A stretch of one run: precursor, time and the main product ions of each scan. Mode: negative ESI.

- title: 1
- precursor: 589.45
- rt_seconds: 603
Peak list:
112.99 / 28.8
116.93 / 38.5
241.22 / 70.0
242.22 / 19.1
255.23 / 41.2
283.27 / 38.5
347.22 / 34.6
533.35 / 17.1
534.35 / 14.4
589.45 / 100.0

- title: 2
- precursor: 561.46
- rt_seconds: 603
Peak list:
241.22 / 12.5
561.46 / 100.0

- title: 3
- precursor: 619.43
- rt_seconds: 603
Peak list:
126.91 / 37.9
143.07 / 16.4
249.63 / 17.1
363.19 / 53.0
364.19 / 19.1
531.37 / 100.0
532.38 / 54.0
533.38 / 16.1
534.37 / 19.1
601.45 / 80.5
602.45 / 64.1
603.45 / 18.5
603.46 / 13.4
617.47 / 15.8
617.48 / 15.4
619.43 / 36.9

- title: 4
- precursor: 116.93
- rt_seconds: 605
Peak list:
100.93 / 60.4
109.68 / 14.9
116.93 / 100.0

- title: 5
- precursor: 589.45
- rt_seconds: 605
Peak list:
112.98 / 12.3
241.22 / 54.0
242.22 / 13.3
255.23 / 23.8
333.20 / 15.0
347.23 / 14.4
427.74 / 9.0
533.35 / 7.8
534.35 / 8.0
589.45 / 100.0

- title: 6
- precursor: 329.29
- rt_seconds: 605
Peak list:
222.15 / 3.6
269.25 / 4.0
283.26 / 20.3
284.27 / 4.8
295.25 / 4.5
311.28 / 8.0
313.25 / 14.5
329.26 / 5.5
329.29 / 100.0

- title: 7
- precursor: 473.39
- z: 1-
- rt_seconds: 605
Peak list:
457.35 / 18.6
473.28 / 12.6
473.38 / 100.0

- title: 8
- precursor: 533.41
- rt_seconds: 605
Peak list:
126.91 / 6.4
219.09 / 1.1
387.28 / 1.1
457.35 / 2.9
473.39 / 100.0
473.49 / 1.5
474.36 / 2.4
474.39 / 46.3
474.53 / 1.2
475.39 / 6.3
533.35 / 2.4

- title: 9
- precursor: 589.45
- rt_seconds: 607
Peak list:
112.99 / 38.5
116.93 / 25.3
241.22 / 51.7
255.23 / 29.5
283.26 / 21.1
347.22 / 13.7
348.23 / 10.8
534.35 / 11.3
589.45 / 100.0

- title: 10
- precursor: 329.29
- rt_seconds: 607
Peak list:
283.27 / 13.0
284.26 / 3.6
311.27 / 4.8
312.28 / 4.5
313.26 / 11.7
329.29 / 100.0

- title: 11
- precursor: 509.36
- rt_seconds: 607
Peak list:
433.26 / 72.6
509.26 / 100.0

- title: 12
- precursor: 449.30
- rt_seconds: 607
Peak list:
363.19 / 100.0
364.19 / 46.7
433.27 / 99.4
434.26 / 11.7

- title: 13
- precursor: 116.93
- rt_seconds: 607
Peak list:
100.93 / 40.3
116.93 / 100.0

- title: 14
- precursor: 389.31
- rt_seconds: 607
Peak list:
329.29 / 100.0
330.29 / 67.7
330.30 / 50.5

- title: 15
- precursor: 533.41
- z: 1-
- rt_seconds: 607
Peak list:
126.90 / 4.3
217.14 / 1.4
219.09 / 2.0
387.28 / 2.6
457.35 / 1.6
473.39 / 100.0
473.46 / 1.3
473.98 / 1.3
474.39 / 35.0
474.61 / 1.3
475.39 / 5.1
533.34 / 1.8
533.36 / 1.7

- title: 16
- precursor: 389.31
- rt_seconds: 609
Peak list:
126.91 / 50.6
329.29 / 100.0

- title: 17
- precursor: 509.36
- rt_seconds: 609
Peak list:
184.06 / 77.8
363.18 / 71.6
433.27 / 100.0

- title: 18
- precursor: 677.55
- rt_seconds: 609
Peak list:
126.90 / 100.0
677.44 / 20.6

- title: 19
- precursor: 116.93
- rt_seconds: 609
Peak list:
100.93 / 40.6
116.93 / 100.0

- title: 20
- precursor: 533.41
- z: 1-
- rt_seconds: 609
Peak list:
126.90 / 5.5
439.63 / 1.3
473.39 / 100.0
474.39 / 36.5
474.54 / 1.2
475.39 / 9.7
533.35 / 5.5

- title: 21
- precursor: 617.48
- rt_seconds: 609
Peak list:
126.90 / 36.6
255.23 / 29.1
256.23 / 9.4
269.25 / 23.5
284.27 / 11.1
363.18 / 88.1
364.18 / 38.5
531.37 / 93.5
532.37 / 39.2
533.37 / 9.9
601.45 / 100.0
602.45 / 29.8
603.45 / 26.1
617.44 / 59.3
617.48 / 37.5

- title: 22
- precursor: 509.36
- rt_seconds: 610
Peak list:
126.90 / 37.5
138.06 / 100.0

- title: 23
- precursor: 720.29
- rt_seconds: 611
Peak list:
126.91 / 91.7
284.30 / 40.2
296.21 / 18.1
312.29 / 100.0
313.29 / 24.5
328.29 / 81.4
329.28 / 22.5

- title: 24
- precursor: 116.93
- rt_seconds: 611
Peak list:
100.93 / 56.0
116.93 / 100.0

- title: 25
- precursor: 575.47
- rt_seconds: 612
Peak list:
126.91 / 19.2
241.22 / 22.3
575.43 / 19.4
575.47 / 100.0

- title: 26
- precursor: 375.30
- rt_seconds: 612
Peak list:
375.33 / 100.0

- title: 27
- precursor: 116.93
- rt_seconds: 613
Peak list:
100.93 / 55.4
116.93 / 100.0

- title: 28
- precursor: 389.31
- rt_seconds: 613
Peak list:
329.29 / 100.0

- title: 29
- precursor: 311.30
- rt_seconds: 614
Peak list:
266.81 / 8.3
311.30 / 100.0

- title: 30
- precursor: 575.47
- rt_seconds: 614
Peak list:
126.90 / 37.1
241.22 / 37.5
242.22 / 21.3
575.44 / 66.3
575.47 / 100.0

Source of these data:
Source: Asparagopsis taxiformis
Mass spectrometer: Bruker timsTOF
Sample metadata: sampling year: 2022; material: gametophyte thalli; time: Fall; fractiontype: D'; site: Shikmona
Project: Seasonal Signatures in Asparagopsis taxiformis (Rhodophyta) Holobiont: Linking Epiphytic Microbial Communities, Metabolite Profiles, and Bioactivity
